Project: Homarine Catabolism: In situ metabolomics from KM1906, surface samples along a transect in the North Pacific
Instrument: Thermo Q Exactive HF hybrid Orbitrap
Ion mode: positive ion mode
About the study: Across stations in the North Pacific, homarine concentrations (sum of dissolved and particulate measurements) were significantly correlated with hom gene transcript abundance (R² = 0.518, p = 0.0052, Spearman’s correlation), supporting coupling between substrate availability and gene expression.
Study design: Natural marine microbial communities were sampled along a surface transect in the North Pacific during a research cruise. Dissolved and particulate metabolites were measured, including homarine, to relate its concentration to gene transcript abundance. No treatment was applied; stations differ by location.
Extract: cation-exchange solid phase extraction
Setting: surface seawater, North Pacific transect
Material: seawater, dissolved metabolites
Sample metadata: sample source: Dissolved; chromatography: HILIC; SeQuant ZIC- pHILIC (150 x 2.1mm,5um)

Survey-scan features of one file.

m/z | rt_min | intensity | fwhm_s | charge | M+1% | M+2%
116.071 | 9.17 | 2.7e5 | 6 | 1 | 7 | -
100.076 | 9.17 | 2.2e5 | 63 | - | - | -
119.069 | 9.17 | 1.8e5 | 314 | - | - | -
75.100 | 9.17 | 1.8e5 | 31 | - | - | -
125.071 | 9.17 | 1.5e5 | 266 | - | - | -
95.061 | 9.17 | 1.5e5 | 13 | - | - | -
98.072 | 9.17 | 1.4e5 | 209 | - | - | -
373.095 | 9.17 | 9.1e4 | 12 | - | - | -
127.073 | 9.17 | 9.0e4 | 152 | - | - | -
97.040 | 9.17 | 8.9e4 | 15 | - | - | -
96.056 | 9.17 | 8.8e4 | 9 | - | - | -
85.051 | 9.17 | 8.3e4 | 8 | - | - | -
212.095 | 9.18 | 3.6e6 | 261 | 1 | 8 | -
116.107 | 9.18 | 1.3e5 | 245 | - | - | -
76.103 | 9.18 | 8.4e4 | 16 | - | - | -
237.936 | 9.20 | 2.6e5 | 15 | 1 | 8 | -
75.100 | 9.21 | 1.9e5 | 7 | - | - | -
112.040 | 9.28 | 1.4e5 | 17 | - | - | -
80.948 | 9.42 | 4.4e5 | 30 | - | - | -
82.946 | 9.43 | 1.5e5 | 31 | - | - | -
111.092 | 9.45 | 2.3e5 | 48 | - | - | -
292.036 | 9.46 | 1.2e5 | 34 | - | - | -
140.959 | 9.48 | 8.1e4 | 50 | - | - | -
189.950 | 9.49 | 2.0e5 | 17 | - | - | -
191.948 | 9.49 | 1.9e5 | 18 | - | - | -
84.064 | 9.53 | 1.3e5 | 76 | - | - | -
96.081 | 9.65 | 1.5e5 | 112 | - | - | -
151.062 | 9.67 | 7.9e4 | 16 | - | - | -
75.056 | 9.68 | 1.8e5 | 32 | - | - | -
152.046 | 9.70 | 8.9e4 | 6 | - | - | -
86.061 | 9.73 | 2.3e5 | 269 | - | - | -
131.118 | 9.73 | 9.1e4 | 26 | - | - | -
152.046 | 9.76 | 1.2e5 | 11 | - | - | -
144.982 | 9.78 | 2.6e5 | 303 | - | - | -
169.072 | 9.81 | 1.4e6 | 17 | 1 | 6 | 5
191.054 | 9.81 | 5.8e5 | 17 | - | - | -
135.048 | 9.82 | 3.7e6 | 16 | 1 | 6 | 4
213.036 | 9.82 | 1.2e5 | 17 | - | - | -
62.982 | 9.87 | 2.0e5 | 16 | - | - | -
146.980 | 9.93 | 1.2e5 | 285 | - | - | -
129.066 | 9.93 | 1.1e5 | 17 | - | - | -
131.118 | 9.93 | 8.7e4 | 212 | - | - | -
62.982 | 9.95 | 2.0e5 | 10 | - | - | -
75.056 | 9.95 | 1.8e5 | 13 | - | - | -
61.040 | 9.96 | 2.2e5 | 254 | - | - | -
100.076 | 9.99 | 1.7e5 | 21 | 1 | 8 | -
275.991 | 10.04 | 1.9e5 | 17 | - | - | -
204.053 | 10.17 | 1.0e5 | 72 | - | - | -
111.092 | 10.24 | 1.9e5 | 35 | - | - | -
62.982 | 10.48 | 2.1e5 | 32 | - | - | -
112.062 | 10.60 | 2.9e5 | 6 | - | - | -
100.076 | 10.60 | 2.3e5 | 37 | - | - | -
70.066 | 10.60 | 1.7e5 | 36 | - | - | -
96.056 | 10.60 | 8.4e4 | 11 | - | - | -
85.051 | 10.60 | 8.3e4 | 11 | - | - | -
98.072 | 10.62 | 1.5e5 | 72 | - | - | -
105.074 | 10.62 | 1.1e5 | 64 | - | - | -
130.047 | 10.74 | 7.7e5 | 17 | 1 | 2 | -
152.029 | 10.74 | 3.0e5 | 18 | - | - | -
174.011 | 10.76 | 3.2e5 | 17 | - | - | -
62.982 | 10.79 | 2.1e5 | 16 | - | - | -
193.053 | 10.82 | 8.0e4 | 17 | - | - | -
157.074 | 10.85 | 2.9e6 | 22 | 1 | 7 | -
111.069 | 10.85 | 8.8e5 | 13 | - | - | -
179.056 | 10.85 | 8.4e4 | 22 | - | - | -
156.077 | 10.91 | 9.5e4 | 28 | - | - | -
113.108 | 10.93 | 4.6e5 | 76 | - | - | -
137.038 | 10.95 | 1.7e5 | 13 | - | - | -
84.064 | 10.95 | 1.2e5 | 161 | - | - | -
90.056 | 10.95 | 8.5e4 | 21 | - | - | -
171.051 | 10.95 | 8.4e4 | 15 | - | - | -
93.074 | 10.96 | 2.9e6 | 19 | 1 | 3 | -
130.048 | 11.01 | 1.0e5 | 5 | - | - | -
132.077 | 11.04 | 5.6e5 | 15 | 1 | 6 | -
111.092 | 11.07 | 1.6e5 | 7 | - | - | -
75.056 | 11.08 | 2.3e5 | 97 | - | - | -
294.952 | 11.10 | 1.0e5 | 174 | - | - | -
64.017 | 11.13 | 3.7e5 | 177 | - | - | -
86.061 | 11.13 | 1.6e5 | 13 | - | - | -
75.100 | 11.16 | 1.5e5 | 31 | - | - | -
72.081 | 11.27 | 2.3e5 | 28 | - | - | -
62.982 | 11.29 | 2.1e5 | 28 | - | - | -
97.992 | 11.33 | 2.5e5 | 121 | - | - | -
111.092 | 11.35 | 1.6e5 | 16 | - | - | -
86.061 | 11.37 | 1.5e5 | 15 | - | - | -
352.059 | 11.44 | 1.0e5 | 15 | - | - | -
453.015 | 11.46 | 3.9e5 | 16 | 1 | 16 | 3
397.020 | 11.46 | 3.3e5 | 17 | - | - | -
353.056 | 11.47 | 3.2e6 | 15 | 1 | 12 | 2
431.033 | 11.47 | 4.6e5 | 16 | 1 | 17 | 6
367.094 | 11.47 | 1.8e5 | 320 | - | - | -
375.038 | 11.49 | 9.2e5 | 16 | 1 | 12 | 2
132.102 | 11.49 | 1.1e5 | 193 | - | - | -
141.047 | 11.51 | 1.4e5 | 20 | - | - | -
474.998 | 11.51 | 1.2e5 | 17 | 1 | 24 | -
103.062 | 11.58 | 1.1e5 | 33 | - | - | -
75.100 | 11.61 | 1.4e5 | 7 | - | - | -
90.056 | 11.61 | 1.2e5 | 17 | - | - | -
86.061 | 11.71 | 1.3e5 | 12 | - | - | -
309.041 | 11.72 | 1.4e5 | 509 | - | - | -
356.881 | 11.72 | 1.2e5 | 167 | - | - | -
365.106 | 11.76 | 1.4e5 | 91 | - | - | -
100.113 | 11.77 | 1.6e5 | 82 | - | - | -
218.936 | 11.79 | 1.3e5 | 172 | - | - | -
75.100 | 11.80 | 1.6e5 | 18 | - | - | -
76.040 | 11.82 | 9.2e4 | 18 | - | - | -
61.040 | 11.90 | 2.3e5 | 20 | - | - | -
62.982 | 11.91 | 2.5e5 | 30 | - | - | -
60.064 | 11.91 | 1.6e5 | 233 | - | - | -
86.061 | 11.91 | 1.1e5 | 4 | - | - | -
62.061 | 11.95 | 8.6e5 | 483 | - | - | -
62.982 | 11.99 | 2.5e5 | 7 | - | - | -
278.903 | 12.03 | 2.2e5 | 170 | - | - | -
119.069 | 12.03 | 1.6e5 | 62 | - | - | -
137.984 | 12.06 | 9.1e4 | 84 | - | - | -
144.928 | 12.18 | 8.2e4 | 49 | - | - | -
300.885 | 12.20 | 8.3e4 | 84 | - | - | -
168.946 | 12.22 | 8.4e4 | 47 | - | - | -
113.108 | 12.23 | 3.9e5 | 314 | - | - | -
162.929 | 12.23 | 7.8e4 | 51 | - | - | -
128.954 | 12.25 | 9.7e5 | 73 | 1 | 2 | -
112.062 | 12.26 | 2.0e5 | 13 | - | - | -
119.069 | 12.26 | 1.7e5 | 14 | - | - | -
95.061 | 12.26 | 1.3e5 | 20 | - | - | -
72.081 | 12.28 | 2.6e5 | 89 | 1 | 6 | -
98.072 | 12.28 | 1.6e5 | 62 | - | - | -
100.076 | 12.31 | 2.0e5 | 142 | - | - | -
123.041 | 12.31 | 1.5e5 | 234 | - | - | -
75.100 | 12.32 | 1.6e5 | 122 | - | - | -
111.092 | 12.37 | 1.6e5 | 60 | - | - | -
399.128 | 12.39 | 1.9e5 | 21 | - | - | -
461.128 | 12.40 | 1.4e5 | 20 | - | - | -
371.187 | 12.48 | 2.7e5 | 15 | - | - | -
86.061 | 12.48 | 1.3e5 | 34 | - | - | -
377.146 | 12.50 | 4.4e6 | 15 | 1 | 1 | 2
372.190 | 12.50 | 2.0e6 | 15 | - | - | -
376.142 | 12.50 | 5.9e5 | 16 | - | - | -
731.303 | 12.50 | 1.6e5 | 12 | - | - | -
393.120 | 12.50 | 1.4e5 | 14 | - | - | -
167.023 | 12.51 | 3.5e5 | 14 | 1 | 5 | -
189.005 | 12.51 | 1.9e5 | 17 | - | - | -
521.180 | 12.51 | 1.7e5 | 11 | - | - | -
60.064 | 12.53 | 1.6e5 | 99 | - | - | -
549.170 | 12.54 | 8.5e4 | 11 | - | - | -
111.092 | 12.56 | 1.6e5 | 12 | - | - | -
571.151 | 12.56 | 8.2e4 | 12 | - | - | -
95.050 | 12.59 | 1.5e5 | 174 | - | - | -
127.025 | 12.61 | 1.2e5 | 15 | - | - | -
173.031 | 12.64 | 4.2e5 | 14 | 1 | 4 | 7
195.013 | 12.64 | 1.4e5 | 14 | - | - | -
216.995 | 12.65 | 3.3e5 | 14 | 1 | 5 | 5
97.992 | 12.73 | 2.7e5 | 141 | - | - | -
218.936 | 12.76 | 1.1e5 | 75 | - | - | -
62.982 | 12.78 | 3.2e5 | 52 | - | - | -
356.881 | 12.79 | 8.2e4 | 68 | 1 | 23 | -
278.903 | 12.86 | 1.8e5 | 70 | - | - | -
168.946 | 12.86 | 9.3e4 | 77 | - | - | -
98.072 | 12.90 | 1.4e5 | 10 | - | - | -
234.918 | 12.93 | 7.8e4 | 69 | - | - | -
162.929 | 12.95 | 8.8e4 | 94 | - | - | -
111.092 | 13.06 | 1.7e5 | 67 | - | - | -
144.928 | 13.06 | 9.8e4 | 93 | - | - | -
128.954 | 13.20 | 1.1e6 | 95 | - | - | -
64.017 | 13.20 | 2.9e5 | 72 | - | - | -
72.081 | 13.20 | 2.2e5 | 15 | - | - | -
98.072 | 13.20 | 1.7e5 | 21 | - | - | -
84.064 | 13.20 | 9.7e4 | 173 | - | - | -
112.062 | 13.20 | 9.7e4 | 16 | - | - | -
115.123 | 13.23 | 1.2e5 | 289 | - | - | -
86.061 | 13.34 | 1.2e5 | 45 | - | - | -
202.922 | 13.39 | 9.4e4 | 93 | - | - | -
100.076 | 13.40 | 1.8e5 | 27 | - | - | -
62.982 | 13.48 | 3.1e5 | 15 | - | - | -
322.910 | 13.50 | 8.6e4 | 71 | - | - | -
400.888 | 13.56 | 2.7e5 | 94 | - | - | -
125.071 | 13.56 | 9.9e4 | 30 | - | - | -
474.894 | 13.56 | 9.6e4 | 90 | 1 | 35 | -
391.961 | 13.58 | 1.1e5 | 93 | - | - | -
396.916 | 13.62 | 1.7e5 | 91 | - | - | -
86.061 | 13.64 | 1.0e5 | 21 | - | - | -
62.982 | 13.67 | 2.7e5 | 20 | - | - | -
64.017 | 13.76 | 2.1e5 | 10 | - | - | -
72.081 | 13.83 | 2.9e5 | 30 | - | - | -
112.062 | 13.83 | 2.7e5 | 7 | - | - | -
60.064 | 13.83 | 1.5e5 | 104 | - | - | -
70.066 | 13.83 | 1.5e5 | 44 | - | - | -
86.061 | 13.83 | 1.2e5 | 93 | - | - | -
97.040 | 13.83 | 9.0e4 | 20 | - | - | -
98.072 | 13.84 | 1.8e5 | 26 | - | - | -
246.965 | 13.86 | 3.8e5 | 17 | 1 | 8 | 5
100.076 | 13.89 | 2.4e5 | 98 | 1 | 5 | -
470.940 | 13.89 | 8.5e4 | 15 | - | - | -
268.947 | 13.90 | 9.3e4 | 18 | - | - | -
287.991 | 13.92 | 2.6e5 | 17 | - | - | -
64.017 | 13.93 | 2.4e5 | 26 | - | - | -
95.050 | 13.98 | 1.9e5 | 51 | - | - | -
111.092 | 13.98 | 1.8e5 | 19 | - | - | -
125.071 | 13.98 | 1.0e5 | 89 | - | - | -
62.982 | 14.07 | 2.7e5 | 15 | - | - | -
111.092 | 14.09 | 1.5e5 | 89 | 1 | 10 | -
97.992 | 14.12 | 2.6e5 | 29 | - | - | -
164.921 | 14.23 | 4.1e5 | 10 | - | - | -
142.939 | 14.26 | 5.9e5 | 16 | - | - | -
262.888 | 14.26 | 3.8e5 | 10 | - | - | -
183.965 | 14.28 | 1.5e5 | 15 | - | - | -
382.837 | 14.28 | 1.1e5 | 8 | - | - | -
220.916 | 14.29 | 1.1e5 | 27 | - | - | -
257.933 | 14.31 | 1.7e5 | 23 | - | - | -
92.037 | 14.32 | 3.2e5 | 166 | - | - | -
252.977 | 14.36 | 2.3e5 | 18 | - | - | -
98.072 | 14.36 | 1.8e5 | 66 | - | - | -
248.022 | 14.42 | 2.8e5 | 13 | - | - | -
95.050 | 14.42 | 1.7e5 | 16 | - | - | -
597.959 | 14.42 | 1.1e5 | 14 | - | - | -
482.965 | 14.42 | 1.1e5 | 15 | - | - | -
367.971 | 14.42 | 1.1e5 | 16 | - | - | -
593.004 | 14.42 | 9.7e4 | 11 | - | - | -
478.010 | 14.42 | 7.9e4 | 12 | - | - | -
133.028 | 14.45 | 4.7e5 | 14 | - | - | -
363.016 | 14.47 | 1.1e5 | 12 | - | - | -
137.983 | 14.51 | 2.6e5 | 22 | - | - | -
382.837 | 14.58 | 1.0e5 | 9 | - | - | -
260.001 | 14.59 | 8.7e4 | 30 | - | - | -
164.921 | 14.61 | 3.5e5 | 11 | - | - | -
112.062 | 14.61 | 1.9e5 | 14 | - | - | -
272.970 | 14.73 | 1.2e5 | 192 | - | - | -
62.982 | 14.78 | 2.5e5 | 13 | - | - | -
95.050 | 14.86 | 2.1e5 | 42 | - | - | -
119.069 | 14.88 | 2.1e5 | 145 | - | - | -
62.982 | 14.89 | 2.3e5 | 10 | - | - | -
75.100 | 14.96 | 1.5e5 | 399 | - | - | -
123.041 | 15.00 | 1.3e5 | 44 | - | - | -
474.894 | 15.03 | 9.5e4 | 184 | - | - | -
85.077 | 15.11 | 7.9e4 | 4 | - | - | -
95.050 | 15.19 | 1.9e5 | 7 | - | - | -
62.982 | 15.22 | 1.9e5 | 8 | - | - | -
64.017 | 15.22 | 1.8e5 | 52 | - | - | -
60.045 | 15.27 | 1.3e5 | 210 | 1 | 11 | -
95.050 | 15.33 | 2.0e5 | 8 | - | - | -
86.061 | 15.44 | 8.6e4 | 8 | - | - | -
112.062 | 15.54 | 1.8e5 | 19 | - | - | -
95.050 | 15.58 | 2.5e5 | 29 | - | - | -
100.076 | 15.58 | 2.2e5 | 84 | 1 | 7 | -
391.961 | 15.58 | 1.9e5 | 170 | - | - | -
111.092 | 15.60 | 1.5e5 | 70 | - | - | -
86.061 | 15.60 | 1.0e5 | 109 | - | - | -
119.069 | 15.72 | 2.1e5 | 15 | - | - | -
125.071 | 15.72 | 9.6e4 | 45 | - | - | -
98.072 | 15.77 | 1.9e5 | 82 | - | - | -
64.016 | 15.78 | 1.8e5 | 31 | - | - | -
112.062 | 16.30 | 1.1e5 | 21 | - | - | -
119.069 | 16.43 | 2.1e5 | 53 | - | - | -
92.037 | 16.69 | 2.3e5 | 43 | - | - | -
123.041 | 16.74 | 1.2e5 | 95 | 1 | 11 | -
62.982 | 16.76 | 2.0e5 | 89 | - | - | -
64.017 | 16.85 | 1.9e5 | 110 | - | - | -
98.072 | 16.99 | 1.7e5 | 11 | - | - | -
112.062 | 17.01 | 1.1e5 | 20 | - | - | -
100.076 | 17.02 | 2.1e5 | 58 | - | - | -
111.092 | 17.07 | 1.4e5 | 24 | - | - | -
62.982 | 17.08 | 2.3e5 | 10 | - | - | -
98.072 | 17.13 | 1.9e5 | 15 | 1 | 7 | -
92.037 | 17.15 | 1.7e5 | 18 | - | - | -
322.910 | 17.16 | 9.6e4 | 185 | - | - | -
60.045 | 17.19 | 1.4e5 | 94 | - | - | -
111.092 | 17.27 | 1.3e5 | 86 | 1 | 10 | -
98.072 | 17.32 | 1.8e5 | 6 | - | - | -
113.108 | 17.41 | 3.1e5 | 26 | - | - | -
396.916 | 17.41 | 1.8e5 | 185 | - | - | -
400.888 | 17.43 | 2.3e5 | 94 | 1 | 25 | -
62.982 | 17.46 | 2.6e5 | 21 | - | - | -
128.954 | 17.57 | 8.1e5 | 72 | - | - | -
162.929 | 17.57 | 8.0e4 | 66 | - | - | -
92.037 | 17.65 | 2.1e5 | 28 | - | - | -
98.072 | 17.77 | 1.6e5 | 21 | - | - | -
360.906 | 17.79 | 1.4e5 | 18 | - | - | -
262.888 | 17.80 | 2.0e6 | 18 | - | - | -
284.870 | 17.80 | 8.2e5 | 20 | - | - | -
274.959 | 17.80 | 7.3e5 | 14 | - | - | -
279.915 | 17.80 | 3.8e5 | 18 | - | - | -
325.897 | 17.80 | 2.2e5 | 19 | - | - | -
303.915 | 17.80 | 1.3e5 | 16 | - | - | -
541.796 | 17.80 | 1.1e5 | 12 | - | - | -
307.946 | 17.80 | 1.1e5 | 19 | - | - | -
536.841 | 17.80 | 9.8e4 | 12 | - | - | -
257.933 | 17.82 | 6.2e6 | 13 | 1 | 0 | 2
514.859 | 17.82 | 6.6e5 | 10 | - | - | -
524.769 | 17.82 | 2.3e5 | 13 | - | - | -
100.076 | 17.82 | 2.0e5 | 35 | 1 | 8 | -
497.832 | 17.82 | 1.1e5 | 11 | - | - | -
519.814 | 17.83 | 4.7e5 | 11 | - | - | -
546.751 | 17.83 | 1.5e5 | 14 | - | - | -
340.866 | 17.85 | 1.3e5 | 20 | - | - | -
335.910 | 17.86 | 1.4e5 | 17 | - | - | -
60.045 | 17.91 | 1.5e5 | 85 | 1 | 10 | -
306.852 | 17.92 | 2.4e5 | 21 | - | - | -
92.037 | 17.97 | 1.9e5 | 28 | - | - | -
98.072 | 17.97 | 1.5e5 | 13 | - | - | -
123.041 | 18.08 | 1.4e5 | 88 | 1 | 14 | -
391.961 | 18.08 | 9.1e4 | 128 | 1 | 29 | -
62.982 | 18.22 | 2.7e5 | 31 | - | - | -
337.899 | 18.33 | 3.7e5 | 12 | - | - | -
342.855 | 18.33 | 1.6e5 | 13 | - | - | -
364.837 | 18.33 | 1.5e5 | 12 | - | - | -
354.926 | 18.33 | 1.2e5 | 12 | - | - | -
115.123 | 18.33 | 8.7e4 | 27 | - | - | -
112.062 | 18.46 | 1.5e5 | 14 | - | - | -
119.069 | 18.49 | 2.3e5 | 139 | - | - | -
92.037 | 18.49 | 1.9e5 | 61 | - | - | -
123.041 | 18.49 | 1.4e5 | 18 | - | - | -
64.016 | 18.52 | 1.9e5 | 66 | - | - | -
100.076 | 18.53 | 2.1e5 | 43 | - | - | -
123.040 | 18.58 | 1.4e5 | 5 | - | - | -
111.092 | 18.63 | 1.1e5 | 16 | - | - | -
86.061 | 18.67 | 1.0e5 | 98 | - | - | -
123.041 | 18.72 | 1.5e5 | 14 | - | - | -
98.072 | 18.75 | 1.7e5 | 37 | - | - | -
72.081 | 19.10 | 2.2e5 | 176 | 1 | 5 | -
112.062 | 19.10 | 1.7e5 | 16 | - | - | -
62.061 | 19.11 | 3.1e5 | 7 | - | - | -
113.108 | 19.11 | 2.9e5 | 66 | - | - | -
149.023 | 19.14 | 2.8e5 | 977 | - | - | -
98.072 | 19.14 | 2.0e5 | 27 | - | - | -
124.087 | 19.14 | 1.8e5 | 89 | - | - | -
123.041 | 19.14 | 1.6e5 | 18 | 1 | 7 | -
119.069 | 19.16 | 2.5e5 | 71 | - | - | -
62.061 | 19.22 | 2.8e5 | 4 | - | - | -
62.061 | 19.31 | 3.1e5 | 6 | - | - | -
64.016 | 19.33 | 2.1e5 | 31 | - | - | -
98.072 | 19.35 | 1.8e5 | 21 | - | - | -
123.041 | 19.36 | 1.7e5 | 51 | - | - | -
111.092 | 19.39 | 1.0e5 | 33 | - | - | -
62.061 | 19.47 | 2.8e5 | 5 | - | - | -
112.062 | 19.75 | 1.8e5 | 15 | - | - | -
86.061 | 19.77 | 1.0e5 | 52 | - | - | -
113.108 | 19.78 | 3.1e5 | 51 | - | - | -
92.037 | 19.80 | 1.5e5 | 23 | - | - | -
62.061 | 19.89 | 2.9e5 | 20 | - | - | -
98.072 | 19.89 | 1.7e5 | 44 | - | - | -
74.061 | 20.03 | 8.7e4 | 235 | - | - | -
123.041 | 20.12 | 1.6e5 | 7 | - | - | -
113.108 | 20.23 | 2.4e5 | 9 | - | - | -
62.061 | 20.34 | 3.0e5 | 20 | 1 | 3 | -
124.087 | 20.36 | 1.7e5 | 7 | - | - | -
92.037 | 20.40 | 1.5e5 | 98 | - | - | -
113.108 | 20.42 | 2.6e5 | 21 | - | - | -
60.045 | 20.48 | 1.8e5 | 121 | - | - | -
112.062 | 20.50 | 2.6e5 | 12 | - | - | -
72.081 | 20.50 | 2.6e5 | 91 | - | - | -
100.076 | 20.50 | 2.4e5 | 94 | - | - | -
212.074 | 20.50 | 2.1e5 | 26 | - | - | -
210.058 | 20.50 | 1.4e5 | 142 | - | - | -
170.027 | 20.50 | 1.0e5 | 335 | - | - | -
232.120 | 20.51 | 2.8e5 | 389 | 1 | 9 | -
62.061 | 20.59 | 2.8e5 | 9 | - | - | -
98.072 | 20.59 | 1.7e5 | 34 | - | - | -
123.041 | 20.61 | 1.7e5 | 67 | - | - | -
231.116 | 20.64 | 2.7e6 | 441 | - | - | -
124.087 | 20.64 | 1.7e5 | 23 | - | - | -
102.092 | 20.64 | 1.2e5 | 256 | - | - | -
86.061 | 20.64 | 9.7e4 | 44 | - | - | -
236.072 | 20.65 | 9.6e4 | 177 | - | - | -
119.069 | 20.68 | 2.8e5 | 106 | - | - | -
216.094 | 20.68 | 1.1e5 | 175 | - | - | -
113.108 | 20.70 | 2.6e5 | 16 | - | - | -
93.022 | 20.73 | 7.8e4 | 315 | - | - | -
100.076 | 20.76 | 2.3e5 | 46 | - | - | -
62.061 | 20.96 | 2.6e5 | 15 | - | - | -
113.108 | 21.03 | 2.4e5 | 4 | - | - | -
98.072 | 21.10 | 1.7e5 | 19 | - | - | -
113.108 | 21.21 | 2.6e5 | 8 | - | - | -
98.072 | 21.24 | 1.8e5 | 8 | - | - | -
112.062 | 21.24 | 1.4e5 | 17 | - | - | -
75.100 | 21.24 | 1.2e5 | 37 | - | - | -
62.061 | 21.26 | 3.0e5 | 13 | 1 | 4 | -
64.016 | 21.29 | 2.0e5 | 107 | - | - | -
113.108 | 21.32 | 2.7e5 | 16 | - | - | -
124.087 | 21.34 | 1.7e5 | 54 | - | - | -
245.096 | 21.38 | 2.1e5 | 456 | - | - | -
123.041 | 21.38 | 1.7e5 | 14 | - | - | -
62.061 | 21.41 | 2.7e5 | 9 | - | - | -
100.076 | 21.45 | 1.9e5 | 16 | - | - | -
98.072 | 21.45 | 1.7e5 | 15 | - | - | -
114.092 | 21.63 | 5.6e5 | 997 | - | - | -
113.108 | 21.66 | 2.7e5 | 12 | - | - | -
62.061 | 21.72 | 2.8e5 | 6 | - | - | -
100.076 | 21.86 | 2.0e5 | 20 | - | - | -
